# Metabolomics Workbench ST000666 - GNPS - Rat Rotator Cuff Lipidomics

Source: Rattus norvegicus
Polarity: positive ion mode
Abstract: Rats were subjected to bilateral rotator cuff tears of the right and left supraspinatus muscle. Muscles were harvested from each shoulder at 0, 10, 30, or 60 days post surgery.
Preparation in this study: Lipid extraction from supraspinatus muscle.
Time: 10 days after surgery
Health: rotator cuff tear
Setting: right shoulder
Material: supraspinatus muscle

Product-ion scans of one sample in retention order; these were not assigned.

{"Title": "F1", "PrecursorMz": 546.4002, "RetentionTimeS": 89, "mz_array": [546.398, 529.373, 496.339, 184.072, 389.268, 387.291, 530.289, 403.235, 528.306, 291.232, 530.238, 335.262, 365.267, 247.206], "intensity_array": [100.0, 28.3, 22.5, 19.8, 19.3, 14.5, 11.3, 9.4, 8.6, 7.5, 4.9, 4.4, 3.9, 3.5]}

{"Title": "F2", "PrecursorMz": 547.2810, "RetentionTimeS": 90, "mz_array": [529.371, 184.072, 496.339, 389.266, 530.381, 387.288, 403.230, 547.283, 291.231, 528.315, 530.289, 247.207, 530.240, 365.271], "intensity_array": [100.0, 54.7, 43.5, 31.6, 28.4, 25.6, 23.6, 23.2, 21.7, 18.2, 17.6, 14.5, 12.7, 10.3]}

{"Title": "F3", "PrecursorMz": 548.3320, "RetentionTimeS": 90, "mz_array": [546.401, 529.370, 184.072, 496.339, 530.379, 546.351, 389.273, 387.284, 548.330, 247.206, 185.075, 291.231, 506.276, 445.024], "intensity_array": [100.0, 49.7, 32.5, 24.5, 23.4, 14.3, 12.0, 10.3, 9.6, 9.0, 8.0, 7.4, 7.1, 7.0]}

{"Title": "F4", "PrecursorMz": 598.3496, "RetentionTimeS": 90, "mz_array": [598.350, 184.073, 546.399, 529.374, 547.404, 548.334, 531.375, 547.355, 530.374, 403.240, 404.236, 496.332, 548.276, 547.290], "intensity_array": [100.0, 91.4, 85.2, 48.9, 46.4, 23.3, 20.0, 19.9, 16.9, 15.4, 13.3, 12.7, 12.6, 12.5]}

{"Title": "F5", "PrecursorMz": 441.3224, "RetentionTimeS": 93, "mz_array": [441.324, 315.181, 59.062, 298.951, 256.965, 184.071, 381.021, 374.983, 357.988, 343.177, 340.923, 300.191, 282.979, 276.974], "intensity_array": [100.0, 43.7, 24.3, 17.0, 7.9, 6.7, 6.4, 6.4, 6.2, 6.1, 6.1, 5.7, 5.5, 5.5]}

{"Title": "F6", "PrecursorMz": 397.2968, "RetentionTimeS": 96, "mz_array": [319.287, 363.316, 397.292, 336.314, 336.304, 295.043, 363.256, 271.153, 336.242, 279.009, 363.279, 59.063, 317.215, 149.021], "intensity_array": [100.0, 30.0, 18.0, 17.5, 15.1, 15.1, 13.3, 12.1, 9.9, 9.0, 8.9, 8.7, 8.3, 8.2]}

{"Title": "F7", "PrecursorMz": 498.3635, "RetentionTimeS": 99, "mz_array": [184.074, 496.341, 478.330, 480.337, 185.077, 313.275, 186.079, 104.108], "intensity_array": [100.0, 54.8, 24.1, 14.1, 12.8, 10.1, 9.3, 6.1]}

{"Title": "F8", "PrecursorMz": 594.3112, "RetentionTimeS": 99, "mz_array": [594.308, 534.295, 475.223, 522.355, 524.346, 478.258, 184.073, 498.347, 104.108, 431.189, 419.187], "intensity_array": [100.0, 81.2, 18.6, 14.9, 12.1, 9.0, 8.3, 4.3, 3.6, 3.2, 2.8]}

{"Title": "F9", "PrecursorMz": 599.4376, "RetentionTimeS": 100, "mz_array": [594.308, 534.295, 599.441, 522.355, 475.221, 594.373, 478.259, 524.347, 104.108, 449.195, 184.074, 419.184], "intensity_array": [100.0, 58.6, 50.0, 14.6, 12.8, 10.5, 8.7, 7.6, 6.6, 6.3, 6.3, 6.2]}

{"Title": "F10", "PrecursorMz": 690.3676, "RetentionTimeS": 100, "mz_array": [496.340, 599.440, 690.369, 594.308, 184.074, 534.295, 478.331, 599.306], "intensity_array": [100.0, 16.5, 15.9, 14.2, 10.1, 7.5, 6.3, 3.0]}

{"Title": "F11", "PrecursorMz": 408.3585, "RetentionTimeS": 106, "mz_array": [408.359, 59.063, 195.122, 391.340, 367.194, 184.073, 241.220, 155.008, 149.022, 214.152], "intensity_array": [100.0, 65.8, 23.5, 7.7, 6.5, 4.6, 3.4, 3.3, 3.3, 2.9]}

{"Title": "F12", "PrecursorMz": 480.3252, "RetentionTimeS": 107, "mz_array": [339.290, 428.364, 462.299], "intensity_array": [100.0, 12.2, 3.2]}

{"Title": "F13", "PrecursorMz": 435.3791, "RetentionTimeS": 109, "mz_array": [435.378, 59.063, 195.035, 411.016, 376.259, 417.331, 375.008, 393.005, 374.938, 417.198, 314.987, 375.187, 234.960, 377.319], "intensity_array": [100.0, 35.2, 9.1, 5.3, 5.2, 3.8, 3.6, 3.5, 3.0, 3.0, 2.9, 2.8, 2.4, 2.4]}

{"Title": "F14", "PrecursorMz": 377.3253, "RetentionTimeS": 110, "mz_array": [336.327, 319.302, 377.322, 301.289, 256.963, 195.124, 205.201, 274.975, 254.252, 189.171, 292.981, 175.148, 221.229, 301.256], "intensity_array": [100.0, 63.0, 60.8, 31.0, 17.1, 14.8, 7.5, 6.2, 6.1, 6.0, 6.0, 5.8, 5.2, 5.1]}

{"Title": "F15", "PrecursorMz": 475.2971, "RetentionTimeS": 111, "mz_array": [407.337, 377.326, 412.392, 468.383, 394.352, 451.357, 424.359, 365.276, 424.331, 424.263, 239.147, 424.307, 283.171, 319.301], "intensity_array": [100.0, 56.8, 43.8, 40.6, 39.9, 39.9, 23.7, 20.2, 15.7, 14.8, 14.4, 12.2, 10.7, 10.6]}

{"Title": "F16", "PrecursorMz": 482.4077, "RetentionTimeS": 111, "mz_array": [482.403, 377.326, 283.177, 468.391, 451.361, 407.335, 412.384, 424.360, 475.200, 465.386, 468.344, 363.176, 412.404, 475.262], "intensity_array": [100.0, 88.4, 69.6, 63.1, 62.5, 55.8, 38.4, 33.0, 31.8, 27.2, 24.5, 24.0, 23.8, 22.0]}

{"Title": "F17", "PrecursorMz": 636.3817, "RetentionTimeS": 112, "mz_array": [522.356, 636.388, 184.073, 544.339, 485.259, 504.344, 560.320, 560.184, 560.443, 339.293, 560.296, 544.372, 618.001, 441.990], "intensity_array": [100.0, 48.5, 27.2, 23.7, 18.6, 9.6, 5.5, 4.3, 3.6, 3.4, 3.3, 3.3, 3.3, 3.2]}

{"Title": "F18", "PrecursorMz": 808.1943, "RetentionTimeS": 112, "mz_array": [522.356, 614.182, 636.389, 544.339, 184.073, 485.266, 560.317, 504.345, 510.355, 441.991, 636.015, 614.140, 618.014, 636.350], "intensity_array": [100.0, 81.4, 80.4, 33.6, 30.9, 17.9, 17.7, 8.4, 8.0, 6.9, 6.5, 5.4, 5.2, 4.8]}

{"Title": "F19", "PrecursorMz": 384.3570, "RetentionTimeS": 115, "mz_array": [319.195, 337.204, 59.063, 384.360, 319.297, 343.196, 319.235, 336.136, 319.273, 281.139], "intensity_array": [100.0, 52.0, 37.0, 11.6, 10.0, 6.2, 4.7, 4.1, 3.3, 3.1]}

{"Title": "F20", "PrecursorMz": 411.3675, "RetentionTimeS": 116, "mz_array": [217.018, 319.195, 337.206, 343.192, 384.355, 59.063, 411.364, 319.289, 384.327, 351.212, 384.388], "intensity_array": [100.0, 44.8, 21.5, 9.3, 6.7, 5.2, 3.5, 3.4, 3.2, 3.1, 3.0]}

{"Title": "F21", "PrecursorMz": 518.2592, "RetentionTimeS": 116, "mz_array": [480.346, 513.226, 513.368, 502.330, 443.248, 269.006, 477.187, 184.074, 502.283, 250.992, 319.192, 337.205, 459.248, 475.220], "intensity_array": [100.0, 46.4, 25.6, 20.8, 10.6, 9.1, 9.1, 5.4, 5.3, 4.7, 4.5, 4.2, 4.0, 3.2]}

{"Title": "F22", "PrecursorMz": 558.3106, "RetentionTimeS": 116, "mz_array": [532.336, 473.263, 480.341, 417.303, 327.290, 558.314, 513.365, 513.223], "intensity_array": [100.0, 56.4, 15.7, 10.5, 6.5, 5.8, 3.6, 3.2]}

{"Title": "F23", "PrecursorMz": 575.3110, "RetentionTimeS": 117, "mz_array": [532.337, 473.265, 417.300, 480.351, 575.314, 558.319, 327.294, 513.225, 59.063], "intensity_array": [100.0, 65.3, 21.4, 13.8, 10.5, 7.6, 6.8, 5.8, 4.0]}

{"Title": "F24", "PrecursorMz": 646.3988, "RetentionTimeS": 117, "mz_array": [532.337, 646.404, 184.073, 594.373, 473.262, 575.309, 480.353, 594.315, 417.303, 558.313, 575.416, 586.314, 477.192, 513.357], "intensity_array": [100.0, 60.7, 56.8, 40.0, 37.9, 15.6, 14.4, 14.4, 11.9, 9.4, 6.8, 6.5, 5.8, 5.2]}

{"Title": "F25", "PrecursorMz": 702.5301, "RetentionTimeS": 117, "mz_array": [646.411, 532.336, 184.072, 594.367, 473.262, 646.275, 685.515, 417.298, 575.315, 480.339, 646.298, 548.301, 513.361, 594.418], "intensity_array": [100.0, 97.2, 52.4, 51.8, 37.2, 28.0, 25.3, 17.6, 15.2, 13.0, 12.3, 10.7, 9.8, 7.4]}

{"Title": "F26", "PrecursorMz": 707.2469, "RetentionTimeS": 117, "mz_array": [707.251, 702.533, 646.405, 532.339, 594.379, 445.021, 427.011, 473.264, 184.072, 575.309, 513.227, 646.263, 480.350, 702.372], "intensity_array": [100.0, 97.1, 66.1, 64.8, 43.2, 41.3, 32.5, 30.9, 20.0, 13.7, 12.4, 11.8, 11.7, 11.5]}

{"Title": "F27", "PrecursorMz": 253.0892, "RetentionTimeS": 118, "mz_array": [195.036, 59.064, 116.968, 253.089], "intensity_array": [100.0, 36.8, 30.8, 8.2]}

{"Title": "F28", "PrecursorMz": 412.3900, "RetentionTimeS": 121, "mz_array": [352.321, 59.063, 335.295, 412.389, 336.329, 319.304, 317.279, 319.288, 301.287, 218.023], "intensity_array": [100.0, 80.5, 72.4, 41.2, 21.8, 8.2, 7.2, 4.8, 3.8, 3.1]}

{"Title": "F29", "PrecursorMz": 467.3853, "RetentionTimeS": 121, "mz_array": [438.297, 266.284, 284.295, 420.288, 412.391, 352.321, 467.380, 335.295, 59.063, 364.265], "intensity_array": [100.0, 38.2, 16.1, 13.2, 8.0, 7.2, 5.7, 4.8, 4.4, 4.1]}

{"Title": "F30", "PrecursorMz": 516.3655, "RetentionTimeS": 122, "mz_array": [511.358, 184.073, 493.349, 185.076, 516.360, 328.292, 457.290], "intensity_array": [100.0, 43.4, 17.2, 14.0, 10.2, 4.2, 4.1]}

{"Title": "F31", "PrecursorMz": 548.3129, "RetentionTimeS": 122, "mz_array": [548.310, 511.358, 516.365, 489.237, 184.072, 493.351, 457.289, 195.034, 104.108, 492.274], "intensity_array": [100.0, 82.0, 16.4, 16.3, 15.3, 11.5, 8.2, 6.7, 4.9, 2.7]}

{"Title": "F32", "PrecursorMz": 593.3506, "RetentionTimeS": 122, "mz_array": [548.308, 511.358, 548.368, 489.236, 593.350, 184.074, 493.345, 516.364, 195.037, 492.280, 457.290], "intensity_array": [100.0, 37.7, 30.9, 16.3, 9.6, 9.1, 6.9, 6.1, 5.8, 5.7, 4.9]}

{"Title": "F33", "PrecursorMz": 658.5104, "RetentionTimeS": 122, "mz_array": [548.311, 511.358, 548.372, 489.239, 658.512, 593.344, 617.181, 516.358, 184.074, 493.345, 195.037, 593.302], "intensity_array": [100.0, 41.9, 29.0, 20.0, 14.8, 12.9, 8.3, 5.8, 5.8, 5.5, 5.3, 5.0]}

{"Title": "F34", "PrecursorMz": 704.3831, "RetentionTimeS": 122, "mz_array": [510.354, 548.310, 704.384, 184.072, 511.359, 658.511, 492.343, 617.176, 548.365], "intensity_array": [100.0, 17.8, 14.9, 10.6, 7.2, 5.5, 4.9, 4.1, 3.8]}

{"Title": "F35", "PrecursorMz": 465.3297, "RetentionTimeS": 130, "mz_array": [293.303, 447.306, 311.314, 292.300, 391.280, 310.311], "intensity_array": [100.0, 68.2, 63.7, 17.0, 15.6, 10.7]}

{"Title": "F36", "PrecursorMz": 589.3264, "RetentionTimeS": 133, "mz_array": [464.314, 589.327, 395.074, 292.299, 446.304, 310.309, 59.063, 201.043, 219.053, 390.277, 445.020], "intensity_array": [100.0, 77.9, 23.6, 20.5, 15.8, 12.8, 6.5, 6.3, 5.4, 3.4, 3.0]}

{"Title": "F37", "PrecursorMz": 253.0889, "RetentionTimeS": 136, "mz_array": [195.036, 59.064, 116.968, 253.090, 217.018], "intensity_array": [100.0, 40.9, 36.2, 9.6, 7.6]}

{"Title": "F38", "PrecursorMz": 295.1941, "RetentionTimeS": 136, "mz_array": [195.036, 295.194, 237.083, 253.088, 116.969], "intensity_array": [100.0, 60.7, 30.2, 7.0, 5.1]}

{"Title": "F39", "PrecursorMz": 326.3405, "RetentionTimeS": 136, "mz_array": [313.205, 326.340, 195.035, 295.195, 237.082, 102.093, 295.088, 253.091, 308.258], "intensity_array": [100.0, 94.7, 56.4, 33.2, 26.4, 8.0, 5.4, 4.9, 4.8]}

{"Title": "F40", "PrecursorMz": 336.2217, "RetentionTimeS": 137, "mz_array": [326.341, 313.205, 295.193, 195.035, 237.083, 331.217, 326.270, 308.258, 253.091, 327.225, 313.170], "intensity_array": [100.0, 85.2, 54.9, 20.2, 14.6, 11.5, 10.2, 10.2, 6.8, 4.0, 3.1]}

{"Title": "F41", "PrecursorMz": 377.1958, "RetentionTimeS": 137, "mz_array": [313.205, 295.194, 371.054, 195.036, 326.341, 377.196, 336.219, 331.216, 329.010, 310.997, 256.966, 237.081, 268.949, 327.220], "intensity_array": [100.0, 83.1, 37.8, 28.9, 24.0, 18.7, 12.3, 10.1, 9.0, 5.3, 4.6, 4.2, 4.0, 3.1]}

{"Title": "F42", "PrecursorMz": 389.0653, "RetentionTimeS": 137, "mz_array": [195.036, 371.054, 313.205, 116.968, 295.196, 389.064, 377.265], "intensity_array": [100.0, 20.3, 14.8, 12.1, 4.2, 4.1, 3.5]}

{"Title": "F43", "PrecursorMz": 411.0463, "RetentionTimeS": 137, "mz_array": [217.018, 195.036, 371.055, 411.046, 313.208, 59.063, 389.065], "intensity_array": [100.0, 86.7, 21.3, 13.6, 8.5, 4.4, 3.5]}

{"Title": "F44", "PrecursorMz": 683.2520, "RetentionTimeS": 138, "mz_array": [524.372, 683.251, 546.353, 427.013, 445.021, 184.073, 487.282, 195.036, 341.303, 428.375, 506.364, 324.905, 232.983], "intensity_array": [100.0, 41.3, 40.0, 32.7, 26.6, 21.4, 14.9, 9.9, 9.5, 7.4, 6.2, 3.6, 3.2]}

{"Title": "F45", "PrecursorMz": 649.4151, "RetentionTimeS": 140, "mz_array": [195.036, 237.082, 184.074, 319.193, 587.187, 620.160, 545.180, 589.142, 337.209, 393.238, 631.396, 589.393, 589.212, 607.403], "intensity_array": [100.0, 57.1, 8.7, 8.3, 6.5, 5.4, 5.1, 5.0, 4.8, 4.6, 4.4, 4.2, 4.1, 3.6]}

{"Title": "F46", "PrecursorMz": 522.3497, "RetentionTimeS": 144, "mz_array": [328.320, 352.322, 335.295, 522.354, 317.286, 310.312, 184.073], "intensity_array": [100.0, 45.0, 36.4, 22.8, 4.5, 4.0, 3.2]}

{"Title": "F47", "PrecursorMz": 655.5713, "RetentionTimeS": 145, "mz_array": [524.371, 650.436, 650.138, 506.363, 184.073, 655.570, 582.427, 650.336], "intensity_array": [100.0, 46.2, 11.5, 11.2, 9.4, 6.3, 5.5, 4.8]}

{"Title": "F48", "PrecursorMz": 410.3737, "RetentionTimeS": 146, "mz_array": [59.063, 410.370, 149.023], "intensity_array": [100.0, 24.3, 13.3]}

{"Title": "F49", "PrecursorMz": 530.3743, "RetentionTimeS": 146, "mz_array": [184.073, 524.370, 506.360, 341.305, 530.381, 258.109, 471.308, 447.284, 166.061], "intensity_array": [100.0, 60.9, 26.6, 13.4, 10.7, 3.5, 3.4, 3.3, 3.1]}

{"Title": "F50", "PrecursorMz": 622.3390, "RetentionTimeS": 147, "mz_array": [622.339, 562.324, 546.352, 487.279, 548.357, 503.256, 506.292, 489.285, 184.073, 447.218, 104.107, 459.219, 162.947], "intensity_array": [100.0, 82.4, 29.9, 20.6, 13.7, 13.3, 9.0, 4.5, 3.7, 3.4, 3.1, 2.9, 2.8]}

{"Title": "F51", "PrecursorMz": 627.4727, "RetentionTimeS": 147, "mz_array": [622.337, 627.469, 562.324, 546.354, 487.275, 506.288, 503.249, 104.107, 622.408, 548.358, 447.217, 477.227, 184.075], "intensity_array": [100.0, 55.7, 45.0, 19.2, 12.0, 10.5, 10.0, 9.3, 8.1, 5.7, 4.2, 3.8, 3.2]}

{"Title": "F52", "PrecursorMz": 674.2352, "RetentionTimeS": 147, "mz_array": [616.176, 622.340, 627.473, 562.323, 674.233, 546.352, 506.294, 622.404, 487.279, 503.246, 614.184, 548.358, 477.229, 627.304], "intensity_array": [100.0, 97.2, 93.7, 49.6, 25.0, 17.0, 10.2, 9.7, 9.5, 8.9, 8.4, 7.4, 4.5, 4.0]}

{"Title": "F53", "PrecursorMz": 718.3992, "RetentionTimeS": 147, "mz_array": [524.371, 616.176, 622.339, 627.472, 718.397, 562.321, 184.073, 674.231, 506.362, 546.351, 557.173, 614.199, 614.176, 503.253], "intensity_array": [100.0, 56.0, 22.7, 22.2, 19.7, 11.1, 10.0, 7.5, 6.4, 5.1, 4.6, 3.6, 3.5, 3.5]}

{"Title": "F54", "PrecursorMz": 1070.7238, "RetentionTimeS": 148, "mz_array": [1047.735, 1070.722, 524.370, 546.353, 547.355], "intensity_array": [100.0, 93.2, 20.7, 8.1, 7.8]}

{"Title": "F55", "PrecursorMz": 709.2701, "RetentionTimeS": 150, "mz_array": [709.268, 445.022, 482.325, 341.306, 427.012, 464.314, 310.311, 342.918, 421.271, 324.907, 360.927, 269.003, 250.993, 232.984], "intensity_array": [100.0, 64.5, 60.7, 57.3, 41.2, 17.9, 6.5, 6.4, 4.2, 3.6, 2.8, 2.7, 2.4, 1.9]}

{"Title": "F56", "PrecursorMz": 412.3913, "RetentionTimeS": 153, "mz_array": [412.390, 59.063, 321.211, 339.221, 218.021, 371.226, 217.018, 376.321, 377.343, 381.267], "intensity_array": [100.0, 70.1, 18.2, 18.1, 15.8, 15.7, 15.1, 3.0, 2.8, 2.3]}

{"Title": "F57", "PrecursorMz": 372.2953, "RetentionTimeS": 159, "mz_array": [372.294, 354.338, 336.328, 319.301, 268.301, 355.322, 326.290, 337.311, 355.266, 301.287, 283.250, 309.313, 228.195, 196.038], "intensity_array": [100.0, 36.8, 17.2, 16.1, 11.5, 7.1, 6.3, 5.2, 4.7, 4.1, 2.5, 2.3, 2.0, 1.8]}

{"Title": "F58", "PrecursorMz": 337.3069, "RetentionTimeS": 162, "mz_array": [237.082, 195.036, 295.301, 282.282, 320.304, 279.091, 143.154, 295.037, 59.064, 302.292, 295.183, 277.293, 254.147, 295.147], "intensity_array": [100.0, 87.5, 31.2, 27.9, 21.6, 16.1, 11.7, 10.6, 10.4, 10.4, 6.0, 5.8, 5.5, 5.4]}

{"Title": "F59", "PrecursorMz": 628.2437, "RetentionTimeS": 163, "mz_array": [628.244, 626.244, 268.300, 516.277, 337.311, 406.306, 518.278], "intensity_array": [100.0, 76.6, 12.6, 10.5, 4.7, 4.4, 3.7]}

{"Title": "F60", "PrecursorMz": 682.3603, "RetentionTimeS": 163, "mz_array": [628.243, 626.246, 682.364, 268.300, 518.276, 516.282], "intensity_array": [100.0, 35.3, 14.0, 6.1, 5.7, 5.7]}

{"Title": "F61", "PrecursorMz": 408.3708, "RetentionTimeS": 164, "mz_array": [336.327, 391.341, 319.299, 301.288, 195.121, 408.371, 304.260, 89.061, 133.088, 151.097, 336.248, 336.133, 195.037, 177.110], "intensity_array": [100.0, 98.1, 42.9, 20.5, 15.9, 13.5, 9.8, 5.5, 3.4, 3.4, 3.3, 3.2, 3.1, 3.0]}

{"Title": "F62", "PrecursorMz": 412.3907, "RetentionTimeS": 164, "mz_array": [412.389, 59.063, 391.343, 336.327, 408.366, 319.302, 217.017, 218.021], "intensity_array": [100.0, 95.9, 20.0, 7.1, 4.6, 3.6, 3.4, 3.2]}

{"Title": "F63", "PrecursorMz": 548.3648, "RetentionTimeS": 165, "mz_array": [538.385, 195.036, 184.073, 520.377, 548.371, 412.386], "intensity_array": [100.0, 15.4, 12.3, 9.5, 7.7, 6.7]}

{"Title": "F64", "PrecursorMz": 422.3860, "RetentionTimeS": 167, "mz_array": [319.286, 405.357, 151.096, 339.290, 357.301, 265.252, 247.243, 89.060, 257.243], "intensity_array": [100.0, 29.1, 23.9, 22.4, 18.9, 14.5, 8.7, 6.0, 4.6]}

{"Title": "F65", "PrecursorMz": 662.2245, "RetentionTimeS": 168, "mz_array": [662.223, 508.376, 552.253, 344.308, 442.284, 660.131], "intensity_array": [100.0, 20.9, 10.1, 5.8, 1.6, 0.7]}

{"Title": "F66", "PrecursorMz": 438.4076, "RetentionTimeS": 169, "mz_array": [430.389, 311.296, 438.408, 59.063, 239.148, 421.352, 372.056, 430.292], "intensity_array": [100.0, 70.8, 32.3, 15.1, 15.0, 7.7, 3.9, 3.8]}

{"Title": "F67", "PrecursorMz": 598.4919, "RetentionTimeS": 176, "mz_array": [538.386, 598.489, 581.463, 559.405, 520.379, 343.319, 184.072, 559.430], "intensity_array": [100.0, 76.2, 21.6, 21.5, 11.0, 4.4, 3.5, 3.1]}

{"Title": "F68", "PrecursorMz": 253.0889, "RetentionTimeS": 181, "mz_array": [195.036, 59.063, 116.969, 253.089], "intensity_array": [100.0, 37.2, 34.0, 8.4]}

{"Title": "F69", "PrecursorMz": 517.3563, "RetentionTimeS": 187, "mz_array": [387.304, 499.356, 310.274, 149.074, 239.236, 261.127], "intensity_array": [100.0, 54.0, 24.8, 9.0, 4.6, 4.1]}

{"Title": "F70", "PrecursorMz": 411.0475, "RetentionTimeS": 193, "mz_array": [217.018, 351.309, 411.046], "intensity_array": [100.0, 21.8, 14.8]}

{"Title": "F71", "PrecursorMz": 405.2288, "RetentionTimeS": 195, "mz_array": [341.236, 323.224, 405.227, 195.033, 359.249, 364.254], "intensity_array": [100.0, 70.2, 30.0, 14.7, 12.2, 5.8]}

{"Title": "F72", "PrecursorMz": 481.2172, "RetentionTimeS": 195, "mz_array": [341.236, 481.220, 323.225, 405.228, 287.312, 359.251, 364.249, 286.308, 423.240, 355.250, 195.036, 405.335, 211.026, 383.278], "intensity_array": [100.0, 37.3, 33.9, 28.0, 16.2, 9.5, 6.5, 6.0, 5.2, 4.9, 4.6, 4.6, 3.7, 3.5]}

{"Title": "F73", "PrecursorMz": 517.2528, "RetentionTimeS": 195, "mz_array": [517.256, 341.238, 481.214, 287.314, 323.223, 405.228, 481.344, 250.996, 286.310, 499.223, 232.983, 269.004, 481.188, 499.262], "intensity_array": [100.0, 63.2, 59.3, 39.2, 21.2, 21.0, 17.9, 15.2, 14.9, 12.0, 11.7, 10.9, 9.6, 8.8]}

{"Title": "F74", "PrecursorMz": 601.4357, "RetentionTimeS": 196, "mz_array": [601.435, 413.319, 525.369, 543.382, 59.063, 517.253, 336.289, 481.216, 541.240, 599.543, 149.074], "intensity_array": [100.0, 30.4, 11.5, 11.5, 9.5, 3.8, 3.4, 2.1, 1.3, 1.1, 1.0]}

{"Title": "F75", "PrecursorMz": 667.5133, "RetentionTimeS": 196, "mz_array": [601.436, 413.319, 667.518, 525.371, 543.380, 327.221, 336.289], "intensity_array": [100.0, 28.6, 13.9, 12.9, 9.1, 4.0, 3.3]}

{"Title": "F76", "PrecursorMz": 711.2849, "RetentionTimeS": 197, "mz_array": [601.434, 711.281, 445.021, 667.518, 427.013, 413.319, 543.384, 525.371, 327.220, 651.136, 342.921, 667.432, 367.286, 360.929], "intensity_array": [100.0, 59.6, 49.0, 47.9, 26.6, 18.9, 12.2, 10.2, 8.3, 5.5, 4.2, 4.2, 3.7, 3.4]}

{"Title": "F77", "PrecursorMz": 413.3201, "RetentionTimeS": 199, "mz_array": [413.320, 353.236, 336.289, 311.015, 269.004, 297.209, 334.312, 250.994, 149.075, 317.286, 293.005, 294.279, 232.984, 371.248], "intensity_array": [100.0, 40.5, 28.2, 27.5, 24.4, 15.5, 14.9, 12.9, 10.8, 10.5, 9.6, 8.1, 7.2, 6.0]}

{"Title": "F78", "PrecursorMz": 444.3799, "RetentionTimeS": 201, "mz_array": [59.064, 444.381, 315.288, 328.226, 311.297, 427.305, 315.180, 314.990, 315.207, 315.339, 327.217, 315.160, 332.996, 274.972], "intensity_array": [100.0, 89.2, 7.3, 6.8, 6.6, 6.3, 5.7, 5.4, 5.4, 5.0, 4.9, 4.8, 4.5, 4.0]}

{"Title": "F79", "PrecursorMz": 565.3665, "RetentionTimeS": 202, "mz_array": [371.054, 565.364, 195.036, 329.008, 413.320, 525.373, 310.996, 268.950, 543.385], "intensity_array": [100.0, 34.3, 29.9, 14.8, 13.5, 8.3, 5.6, 3.4, 3.2]}

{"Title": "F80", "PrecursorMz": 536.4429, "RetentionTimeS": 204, "mz_array": [478.390, 536.445, 433.286, 460.378, 442.368, 195.035, 433.338, 238.998, 414.371, 433.245, 395.353, 433.367, 59.063, 299.061], "intensity_array": [100.0, 96.5, 48.9, 48.5, 12.8, 10.3, 9.7, 9.7, 7.8, 7.1, 6.8, 6.7, 6.5, 6.5]}

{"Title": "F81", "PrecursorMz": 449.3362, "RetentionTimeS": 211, "mz_array": [59.063, 449.338, 408.278, 255.004, 195.035, 431.023, 388.971, 366.271, 330.933, 273.014, 387.271, 280.855, 348.261, 372.975], "intensity_array": [100.0, 77.5, 23.5, 17.0, 13.3, 11.6, 10.7, 8.2, 6.7, 6.6, 6.6, 6.4, 5.0, 4.9]}

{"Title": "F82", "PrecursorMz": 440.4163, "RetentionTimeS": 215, "mz_array": [409.284, 367.274, 440.418, 409.318, 422.340, 59.064, 365.254, 405.377, 349.259, 423.344, 391.367, 195.036, 423.393, 409.010], "intensity_array": [100.0, 52.3, 21.6, 21.2, 14.8, 12.7, 12.3, 9.3, 7.2, 6.3, 6.2, 6.1, 5.6, 5.5]}

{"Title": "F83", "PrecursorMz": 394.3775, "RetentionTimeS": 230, "mz_array": [59.063, 311.013, 293.004, 250.994, 232.984, 269.004, 394.380, 148.888, 149.023, 195.125, 146.876, 329.041, 377.330, 200.042], "intensity_array": [100.0, 21.8, 20.7, 18.3, 17.5, 13.7, 10.8, 9.4, 8.0, 4.8, 4.5, 4.2, 4.0, 3.4]}

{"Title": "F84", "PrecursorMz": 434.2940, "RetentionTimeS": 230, "mz_array": [434.292, 311.013, 269.003, 374.272, 392.282, 394.377, 250.993, 232.983, 329.026, 293.002, 394.305, 195.121, 148.887, 377.327], "intensity_array": [100.0, 76.7, 68.8, 50.4, 44.8, 26.6, 23.9, 17.4, 10.3, 9.5, 9.3, 8.4, 8.4, 8.0]}

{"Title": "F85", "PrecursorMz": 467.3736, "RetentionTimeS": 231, "mz_array": [434.293, 392.283, 374.273, 269.004, 311.014, 394.379, 195.033, 394.210, 353.062, 379.360, 407.350, 287.008, 467.372, 390.264], "intensity_array": [100.0, 60.8, 59.2, 34.8, 23.1, 13.7, 13.6, 9.7, 6.6, 6.2, 6.1, 5.7, 5.4, 5.0]}

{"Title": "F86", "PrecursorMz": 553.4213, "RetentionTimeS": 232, "mz_array": [553.423, 512.401, 494.362, 59.063, 421.368, 467.376, 449.358, 477.355, 379.359, 322.347, 495.368, 327.201, 494.390, 431.347], "intensity_array": [100.0, 37.2, 31.0, 30.4, 25.8, 20.2, 19.0, 18.0, 13.6, 11.2, 10.3, 9.2, 7.8, 7.2]}

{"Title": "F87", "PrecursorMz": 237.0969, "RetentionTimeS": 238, "mz_array": [195.035, 116.968, 134.978, 88.937], "intensity_array": [100.0, 48.8, 4.8, 3.2]}

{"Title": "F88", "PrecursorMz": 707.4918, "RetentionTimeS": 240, "mz_array": [195.036, 707.502, 237.083, 59.062, 647.160], "intensity_array": [100.0, 73.4, 55.3, 7.2, 4.8]}

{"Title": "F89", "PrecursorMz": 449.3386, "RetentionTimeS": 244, "mz_array": [413.267, 59.063, 449.340, 301.141, 311.013, 269.005], "intensity_array": [100.0, 78.9, 36.8, 5.8, 5.1, 4.2]}

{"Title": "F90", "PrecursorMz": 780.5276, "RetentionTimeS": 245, "mz_array": [780.526, 449.340, 762.509, 399.255, 413.266, 540.273, 744.501, 639.497, 184.072, 621.495, 449.029, 279.267, 522.260, 621.472], "intensity_array": [100.0, 24.7, 22.9, 20.1, 19.4, 12.7, 7.7, 6.0, 6.0, 4.8, 4.5, 3.7, 3.6, 3.2]}

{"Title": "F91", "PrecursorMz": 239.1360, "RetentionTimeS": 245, "mz_array": [197.094, 163.075, 197.043, 155.046, 170.083, 154.086, 169.096, 157.025, 105.034, 155.087, 155.060, 116.969, 127.048, 175.037], "intensity_array": [100.0, 76.8, 61.7, 55.9, 53.7, 48.2, 48.1, 46.3, 41.7, 32.3, 28.8, 24.0, 21.9, 18.4]}
